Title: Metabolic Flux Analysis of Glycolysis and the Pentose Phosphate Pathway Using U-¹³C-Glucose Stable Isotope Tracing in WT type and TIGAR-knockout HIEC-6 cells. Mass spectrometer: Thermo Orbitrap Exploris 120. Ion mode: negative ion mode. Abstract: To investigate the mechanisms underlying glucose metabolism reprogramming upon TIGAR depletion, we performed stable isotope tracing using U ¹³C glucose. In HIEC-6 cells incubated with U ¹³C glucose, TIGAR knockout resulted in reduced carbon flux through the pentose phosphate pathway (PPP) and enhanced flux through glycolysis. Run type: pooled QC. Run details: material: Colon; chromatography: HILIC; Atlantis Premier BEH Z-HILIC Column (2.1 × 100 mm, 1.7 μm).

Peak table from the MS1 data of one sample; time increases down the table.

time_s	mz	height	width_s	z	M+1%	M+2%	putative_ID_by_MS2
33	602.346	1.4e6	4	1	34	-	C28H54NNaO9P-
33	555.272	1.1e6	4	1	32	-
33	626.346	1.0e6	4	1	41	-	C32H53NO9P-
33	628.361	9.4e5	4	-	-	-
33	568.362	8.8e5	4	1	31	8
33	604.361	6.2e5	4	1	39	-
33	509.288	5.4e5	4	1	32	-
33	565.362	4.8e5	4	-	-	-
33	909.548	4.0e5	5	1	46	-
33	628.198	3.9e5	5	-	-	-
33	563.346	3.7e5	3	1	27	-
33	557.321	3.0e5	3	-	-	-
33	662.364	2.9e5	4	1	37	-
33	833.516	2.9e5	4	-	-	-
33	859.531	2.1e5	4	1	49	-
33	585.352	2.1e5	4	1	37	-
33	638.276	1.9e5	4	1	40	-
33	554.346	1.5e7	3	1	29	6	C26H53NO9P-
33	480.309	5.3e6	2	1	25	4
33	552.330	1.6e6	2	1	27	-
33	506.325	1.5e6	4	1	31	-
33	464.314	1.0e6	2	1	24	-	C23H47NO6P-
33	462.299	7.3e5	2	1	24	-
33	537.331	6.9e5	3	1	19	-
33	578.346	6.8e5	3	1	34	-
33	401.087	5.5e5	1	-	-	-
33	636.349	4.1e5	4	1	39	-
33	612.260	4.0e5	3	1	30	12
33	566.344	3.6e5	3	1	40	-
33	540.367	2.9e5	2	-	-	-
33	933.532	2.6e5	3	1	42	-
33	530.303	2.4e5	4	1	19	43
33	409.236	2.3e5	3	1	18	-
33	435.252	2.2e5	4	1	35	-
33	566.385	1.9e5	2	1	43	-
33	500.278	5.4e6	2	1	27	-
33	524.278	3.1e6	2	1	30	-	LPE 22:6, C27H44NO7P [M-H]-
33	478.293	3.0e6	2	1	23	-
33	526.293	1.3e6	2	1	30	-	LPE 22:5, C27H46NO7P [M-H]-
33	436.283	1.2e6	2	1	21	-	C21H43NO6P-
33	498.262	1.0e6	2	1	28	-
33	452.278	9.9e5	2	1	19	-
33	526.315	5.7e5	2	1	22	60
33	540.330	4.7e5	2	1	26	-
33	502.292	3.3e5	2	1	19	-
33	450.262	3.1e5	2	1	16	-	LPE 16:1, C21H42NO7P [M-H]-
33	931.518	3.0e5	3	1	53	-
33	690.433	2.6e5	2	-	-	-
33	483.169	2.6e5	2	-	-	-
33	476.278	2.5e5	2	1	20	-
33	514.324	2.4e5	2	-	-	-
33	949.526	2.3e5	2	1	45	-
33	450.298	1.8e5	2	-	-	-
34	498.289	1.4e6	2	1	27	-
34	664.419	1.9e5	2	1	52	-
34	433.016	3.4e5	2	1	22	-
34	418.069	1.9e5	2	-	-	-
65	452.974	2.1e5	6	1	30	8
65	729.087	2.5e5	4	1	44	15
65	438.026	2.3e5	5	1	20	4
65	522.284	2.0e5	36	-	-	-	C24H45NO9P-
65	559.104	2.0e5	4	1	33	8
65	581.086	1.8e5	3	1	27	7
65	411.104	1.8e5	4	1	22	-
77	600.324	3.0e5	35	1	23	-
77	619.289	3.6e5	34	1	33	-	LPI 20:4, C29H49O12P [M-H]-
78	597.305	4.5e5	32	-	-	-	LPI 18:1, C27H51O12P [M-H]-
78	599.320	9.8e5	36	-	-	-	LPI 18:0, C27H53O12P [M-H]-
96	401.898	5.0e5	3	-	-	-
96	486.876	3.6e5	3	1	2	5
96	571.853	3.6e5	3	1	3	5
96	587.827	2.9e5	3	1	3	11
96	672.805	2.7e5	3	1	4	12
96	656.831	2.3e5	3	1	5	5
96	502.850	2.3e5	3	-	-	-
96	757.782	1.9e5	3	-	-	-
96	417.872	1.9e5	3	-	-	-
129	551.147	2.3e6	3	1	38	10
129	422.045	1.8e6	3	1	22	33
129	550.149	9.3e5	3	-	-	-
129	633.151	6.4e5	4	1	50	12
129	445.091	5.6e5	4	-	-	-
129	632.152	4.4e5	4	-	-	-
129	738.209	4.2e5	3	1	67	23
129	538.193	4.1e5	3	1	30	6	C25H32NO12-
129	449.064	4.0e5	3	1	29	4
129	737.210	3.1e5	3	-	-	-
129	620.196	2.4e5	3	1	32	7
129	427.118	2.2e5	4	1	25	-
129	819.212	2.1e5	3	-	-	-
129	433.135	2.0e5	4	1	23	-
129	446.089	1.6e6	5	1	27	5
129	820.212	3.7e5	3	1	60	19
129	938.224	1.8e5	3	1	66	37
129	421.047	1.7e5	5	-	-	-
130	715.154	2.7e5	5	1	54	13
130	714.155	1.8e5	5	-	-	-
130	528.092	2.4e5	6	1	37	11
135	412.105	3.0e5	4	1	23	4
136	483.178	2.6e5	4	1	33	7
136	448.196	7.3e5	3	-	-	-
136	683.275	2.0e5	3	-	-	-
136	612.202	1.9e5	5	-	-	-
136	602.271	1.9e5	3	1	46	16
137	449.194	1.9e6	3	1	27	5
137	531.197	5.4e5	4	1	39	10
137	530.199	3.4e5	4	-	-	-
137	613.201	2.7e5	5	1	47	13
137	684.274	2.6e5	3	1	49	16
137	697.229	2.4e5	4	1	55	8
137	696.233	1.8e5	3	-	-	-
137	850.305	1.7e5	3	1	51	24
137	460.124	1.9e5	5	1	29	7
147	453.044	3.1e5	3	1	17	8
148	449.194	6.3e5	3	1	26	6
148	451.119	5.8e5	3	1	20	4
148	448.196	2.3e5	3	-	-	-
148	522.189	3.1e5	3	1	43	8
148	427.071	2.3e5	3	1	25	32
148	524.114	2.1e5	3	1	32	10
149	429.154	3.6e5	3	1	23	3
149	391.094	1.8e5	4	-	-	-
162	414.033	1.0e6	3	1	17	8
162	503.063	7.9e5	3	1	28	15
162	391.985	6.8e5	3	1	14	8
162	417.008	2.5e5	3	1	17	9
162	390.990	2.3e5	3	-	-	-
162	585.067	2.2e5	3	1	47	19
162	502.065	2.2e5	3	-	-	-
162	413.035	2.0e5	4	-	-	-
182	407.147	2.1e5	3	1	20	3
196	589.093	2.3e5	2	1	38	12
197	454.034	1.9e6	3	1	21	32
197	599.132	1.7e6	2	1	35	8
197	399.096	1.1e6	2	1	21	7
197	417.060	8.6e5	3	1	45	42
197	405.104	7.9e5	3	1	17	3	C16H21O12-
197	421.078	5.1e5	3	1	21	8
197	478.079	4.2e5	3	1	21	-
197	598.134	3.5e5	2	-	-	-
197	802.188	3.2e5	2	1	62	20
197	801.189	2.6e5	2	-	-	-
197	476.016	2.1e5	3	1	34	29
197	500.061	2.0e5	4	1	32	-
197	637.088	2.0e5	2	1	42	16
197	453.037	1.9e5	3	-	-	-
197	1018.198	1.8e5	2	1	67	48
197	621.114	6.9e5	3	1	45	11
197	620.116	3.4e5	3	-	-	-
197	643.096	2.7e5	3	1	39	10
204	838.005	2.3e5	9	-	-	-
214	706.353	5.5e5	2	-	-	-
214	704.356	5.0e5	2	-	-	-
214	708.351	4.4e5	2	-	-	-
214	988.106	4.1e5	2	-	-	-
214	630.424	4.0e5	2	-	-	-
214	632.421	3.9e5	2	-	-	-
214	556.491	3.7e5	2	-	-	-
214	990.104	3.5e5	2	-	-	-
214	558.488	3.4e5	2	-	-	-
214	986.109	3.2e5	2	-	-	-
214	482.559	3.1e5	2	-	-	-
214	1010.072	2.8e5	2	-	-	-
214	702.359	2.8e5	2	-	-	-
214	628.427	2.8e5	2	-	-	-
214	634.418	2.8e5	2	-	-	-
214	690.380	2.6e5	2	-	-	-
214	710.348	2.5e5	2	-	-	-
214	782.283	2.5e5	2	-	-	-
214	480.561	2.5e5	2	-	-	-
214	554.494	2.4e5	2	-	-	-
214	992.100	2.3e5	2	-	-	-
214	984.112	2.1e5	2	-	-	-
214	688.384	2.0e5	2	-	-	-
214	778.288	1.9e5	2	-	-	-
214	484.556	1.9e5	2	-	-	-
214	692.377	1.8e5	2	-	-	-
214	560.486	1.8e5	2	-	-	-
214	1004.080	9.4e5	2	-	-	-
214	1006.077	8.9e5	2	-	-	-
214	1002.083	8.0e5	2	-	-	-
214	1008.075	6.0e5	2	-	-	-
214	1000.086	4.8e5	2	-	-	-
214	780.286	2.7e5	2	-	-	-
214	998.089	2.3e5	2	1	29	-
216	598.786	2.5e5	4	-	-	-
216	404.830	1.8e5	3	-	-	-
216	796.738	2.7e5	3	1	20	52
216	894.714	2.5e5	3	1	21	60
216	600.784	2.3e5	3	1	13	44
216	698.761	2.2e5	4	1	13	52
216	696.763	2.2e5	4	-	-	-
216	794.740	2.0e5	3	1	22	-
216	402.832	1.8e5	3	-	-	-
217	524.854	5.3e5	4	1	11	68
217	760.743	2.3e5	10	-	-	-
217	892.716	1.9e5	3	1	26	-
217	450.921	2.8e6	3	1	11	29
217	646.875	1.8e6	3	1	16	48
217	548.898	1.8e6	3	1	12	39
217	744.852	1.0e6	3	1	20	59
217	842.828	7.0e5	3	1	22	57
217	426.877	6.8e5	4	1	10	62
217	622.831	6.2e5	4	1	17	84
217	431.927	5.9e5	4	1	18	19
217	720.808	5.6e5	4	1	18	89
217	529.904	5.5e5	3	1	35	23
217	818.784	5.4e5	4	1	19	84
217	918.760	4.5e5	3	1	21	41
217	916.761	3.7e5	3	1	29	-
217	434.947	3.2e5	4	1	11	30
217	858.719	2.9e5	9	1	18	93
217	1016.736	2.8e5	3	1	24	43
217	1014.737	2.5e5	3	1	30	-
217	1038.782	2.3e5	2	1	24	60
217	956.696	2.3e5	4	1	25	94
217	762.740	2.2e5	10	1	25	33
217	662.766	2.0e5	10	-	-	-
217	724.804	1.9e5	4	-	-	-
217	992.691	1.9e5	3	1	26	58
217	822.781	1.8e5	3	1	23	34
217	664.763	1.7e5	10	-	-	-
217	650.873	1.7e5	3	1	19	-
218	940.805	3.6e5	3	1	21	74
218	532.924	2.4e5	3	1	16	30
218	528.906	2.1e5	4	-	-	-
222	842.828	4.5e5	3	1	22	66
222	746.851	3.6e5	4	1	19	22
222	940.806	2.7e5	3	1	19	64
223	646.875	1.1e6	3	1	15	47
223	548.898	1.0e6	3	1	17	-
223	744.852	6.8e5	3	-	-	-
223	784.787	5.9e5	8	1	17	58
223	882.764	5.0e5	5	1	21	66
223	980.741	3.8e5	4	1	21	72
223	588.833	3.5e5	9	1	16	51
223	451.925	1.8e5	4	-	-	-
223	686.810	6.2e5	9	1	15	53
223	630.902	2.2e5	5	-	-	-
233	477.176	3.4e5	4	-	-	-
233	595.148	2.7e5	5	1	26	-
234	570.081	3.1e6	4	-	-	-
234	789.200	1.3e6	4	1	34	33
234	773.226	1.2e6	5	-	-	-
234	1027.297	6.8e5	3	-	-	-
234	1049.280	3.7e5	4	-	-	-
234	572.079	2.8e5	4	1	24	-
234	567.086	2.2e5	5	-	-	-
234	513.145	1.1e7	4	1	21	17
234	565.229	5.1e6	3	1	28	7
234	1046.260	4.0e5	4	1	56	34
234	1029.293	3.8e5	4	-	-	-
234	1045.261	2.3e5	3	-	-	-
234	641.090	2.1e5	8	-	-	-
235	475.190	4.0e6	3	1	21	-
235	751.240	3.5e5	3	1	26	22
235	775.224	3.4e5	4	1	32	-
235	531.109	2.1e5	4	-	-	-
235	770.206	1.7e7	4	1	53	25
235	769.208	7.8e6	4	-	-	-
235	1011.322	8.6e5	4	1	42	30
235	757.252	6.8e5	4	1	35	-
235	532.107	6.0e5	4	1	34	12
235	735.261	4.1e5	4	1	45	38
235	774.230	4.0e5	5	-	-	-
235	444.165	3.5e5	2	-	-	-
235	1028.300	2.7e5	4	-	-	-
236	497.172	1.3e7	5	1	21	9
236	568.084	7.2e6	4	1	21	-
236	1033.305	6.8e5	4	1	41	36
236	571.083	6.1e5	4	-	-	-
236	1030.289	3.7e5	4	1	66	30
236	739.182	3.3e5	2	1	59	-
236	995.348	3.0e5	3	1	52	-
236	1017.332	2.2e5	4	1	33	40
236	595.103	1.9e5	4	1	57	37
236	738.184	1.9e5	2	-	-	-
236	537.059	1.8e5	2	-	-	-
236	650.043	1.8e5	4	1	58	-
236	392.981	2.8e5	5	-	-	-
237	620.233	3.0e5	2	1	23	-
240	649.009	1.5e6	2	-	-	-
240	567.006	9.8e5	1	-	-	-
241	481.983	4.5e6	7	1	22	-
241	480.984	1.5e6	2	-	-	-
241	731.012	1.4e6	2	-	-	-
241	399.979	1.4e6	5	-	-	-
241	563.986	1.1e6	5	-	-	-
241	727.993	7.5e5	8	-	-	-
241	822.005	6.6e5	2	-	-	-
241	398.981	4.2e5	1	-	-	-
241	854.999	2.0e6	4	-	-	-
241	1019.005	1.3e6	5	-	-	-
241	528.984	1.2e6	3	-	-	-
241	865.027	6.8e5	4	-	-	-
241	608.990	4.0e6	6	1	27	38
241	526.987	3.1e6	5	-	-	-
241	772.995	2.6e6	3	1	29	38
241	444.984	2.2e6	4	-	-	-
241	701.022	1.1e6	12	-	-	-
241	856.998	8.7e5	3	-	-	-
241	1031.027	8.6e5	3	-	-	-
241	446.982	7.0e5	3	-	-	-
242	690.993	4.2e6	6	1	28	40
242	920.046	2.1e6	8	-	-	-
242	537.016	1.0e6	6	-	-	-
242	619.019	9.5e5	8	-	-	-
242	939.001	7.5e5	2	-	-	-
242	455.013	6.8e5	3	-	-	-
242	551.032	2.2e8	12	1	16	4
242	797.040	1.2e8	12	1	23	6
242	1043.049	4.2e7	10	1	27	8
242	1002.048	9.2e6	6	1	30	-
242	1002.549	5.5e6	7	1	21	-
242	937.001	1.5e6	5	-	-	-
242	947.032	6.3e5	4	-	-	-
243	715.038	2.5e8	12	1	21	6
243	633.035	2.4e8	12	1	19	5
243	469.029	1.5e8	12	1	14	3
243	879.043	8.2e7	11	1	27	8
243	961.046	6.6e7	11	1	29	8
243	1043.551	6.1e6	9	2	186	-
243	961.548	2.5e6	8	-	-	-
243	783.024	9.4e5	6	-	-	-
243	920.546	1.4e6	6	-	-	-
244	616.025	3.7e6	2	-	-	-
244	698.028	3.6e6	3	-	-	-
244	780.031	3.3e6	3	1	22	-
244	534.022	2.8e6	2	-	-	-
244	452.019	2.2e6	2	-	-	-
244	944.037	1.8e6	3	-	-	-
244	1026.038	1.2e6	2	-	-	-
244	744.063	4.5e6	3	1	26	-
244	662.061	4.3e6	3	1	19	-
244	826.068	3.2e6	3	-	-	-
244	862.033	2.9e6	2	-	-	-
244	498.055	2.6e6	3	-	-	-
244	908.070	2.5e6	2	-	-	-
244	416.052	2.2e6	3	-	-	-
244	554.040	1.6e6	10	-	-	-
244	1046.057	6.7e5	11	-	-	-
244	580.058	3.4e6	3	-	-	-
244	990.073	1.7e6	3	-	-	-
244	932.026	1.0e6	12	-	-	-
244	470.054	7.1e5	9	-	-	-
244	645.989	6.6e5	3	-	-	-
245	472.036	8.4e5	6	-	-	-
246	1015.031	6.9e5	2	-	-	-
247	987.014	5.7e5	13	-	-	-
247	717.083	5.1e5	4	-	-	-
247	973.027	1.3e6	14	-	-	-
247	921.047	5.7e5	5	-	-	-
247	692.072	1.0e7	3	1	21	4
247	610.068	8.7e6	4	1	21	6
247	774.075	8.0e6	4	1	21	-
247	528.066	7.0e6	4	1	17	-
247	446.063	6.4e6	3	1	12	-
247	856.078	5.7e6	3	1	21	-
247	938.080	3.4e6	3	1	35	-
247	1020.083	2.6e6	3	1	28	-
247	714.955	1.4e6	8	-	-	-
247	891.023	7.0e5	5	-	-	-
247	796.944	7.0e5	5	-	-	-
247	480.000	5.4e5	6	-	-	-
247	455.012	4.2e5	6	-	-	-
248	607.141	4.6e5	7	-	-	-
248	865.027	4.2e5	5	-	-	-
248	550.960	5.0e5	3	-	-	-
249	932.528	7.1e5	6	-	-	-
249	823.006	4.7e5	10	-	-	-
249	973.528	8.2e5	13	2	73	-
250	1014.029	1.8e6	6	2	63	-
250	947.031	3.4e5	4	-	-	-
251	985.008	5.6e6	16	-	-	-
251	656.996	2.9e6	19	1	23	-
251	427.018	4.5e5	12	-	-	-
251	1015.032	4.3e5	7	-	-	-
251	740.002	8.1e5	17	-	-	-
252	903.004	5.5e6	17	1	25	-
252	986.011	1.5e6	16	-	-	-
252	808.998	3.6e5	7	-	-	-
252	728.991	2.6e5	8	-	-	-
253	821.001	4.4e6	18	1	25	-
253	509.021	7.1e5	11	-	-	-
253	1010.045	6.6e5	3	1	22	-
253	732.015	2.8e5	3	-	-	-
253	1027.012	2.6e5	4	-	-	-
254	738.999	3.7e6	19	-	-	-
254	600.030	2.3e6	3	1	15	-
254	764.036	2.1e6	3	1	26	-
254	682.033	2.1e6	3	1	21	-
254	574.993	1.5e6	19	-	-	-
254	410.987	1.1e6	16	-	-	-
254	649.009	8.6e5	16	-	-	-
254	492.990	7.5e5	17	-	-	-
254	645.988	7.0e5	11	-	-	-
254	809.996	5.1e5	12	-	-	-
254	895.016	4.4e5	12	-	-	-
254	977.019	4.0e5	11	-	-	-
254	564.986	3.1e5	10	-	-	-
